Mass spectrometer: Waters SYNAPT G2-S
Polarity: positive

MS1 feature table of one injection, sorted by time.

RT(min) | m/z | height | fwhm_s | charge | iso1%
18.47 | 257.146 | 3.4e2 | 39 | - | -
18.47 | 469.757 | 3.3e2 | 64 | - | -
18.47 | 456.759 | 3.2e2 | 95 | - | -
18.47 | 429.810 | 2.9e2 | 28 | - | -
18.47 | 537.777 | 2.9e2 | 52 | - | -
18.47 | 417.809 | 2.7e2 | 144 | - | -
18.47 | 354.871 | 2.5e2 | 33 | - | -
18.47 | 313.848 | 2.5e2 | 48 | - | -
18.47 | 296.910 | 2.3e2 | 20 | - | -
18.47 | 596.709 | 2.2e2 | 28 | - | -
18.47 | 438.827 | 1.8e2 | 28 | - | -
18.47 | 293.878 | 1.8e2 | 44 | - | -
18.47 | 248.880 | 1.6e2 | 23 | - | -
18.53 | 224.910 | 5.3e2 | 43 | - | -
18.53 | 383.844 | 3.1e2 | 39 | - | -
18.53 | 304.887 | 2.8e2 | 31 | - | -
18.53 | 354.863 | 2.5e2 | 33 | - | -
18.53 | 381.811 | 2.2e2 | 41 | - | -
18.53 | 602.729 | 1.8e2 | 49 | - | -
18.61 | 461.778 | 3.5e2 | 24 | - | -
18.61 | 479.754 | 2.5e2 | 24 | - | -
18.61 | 473.835 | 2.4e2 | 56 | - | -
18.61 | 569.715 | 2.4e2 | 31 | - | -
18.61 | 377.847 | 2.3e2 | 44 | - | -
18.61 | 447.782 | 2.1e2 | 24 | - | -
18.61 | 507.776 | 2.0e2 | 36 | - | -
18.61 | 326.831 | 1.7e2 | 20 | - | -
18.66 | 345.853 | 5.6e2 | 100 | - | -
18.66 | 337.862 | 5.1e2 | 195 | - | -
18.66 | 370.832 | 3.9e2 | 64 | - | -
18.66 | 463.774 | 3.9e2 | 33 | - | -
18.66 | 312.840 | 3.0e2 | 48 | - | -
18.66 | 371.832 | 2.9e2 | 60 | - | -
18.66 | 407.784 | 2.6e2 | 48 | - | -
18.66 | 428.872 | 2.6e2 | 36 | - | -
18.66 | 441.795 | 2.4e2 | 48 | - | -
18.66 | 395.825 | 1.8e2 | 28 | - | -
18.66 | 383.809 | 1.6e2 | 52 | - | -
18.66 | 349.853 | 1.6e2 | 33 | - | -
18.72 | 167.916 | 7.6e2 | 28 | - | -
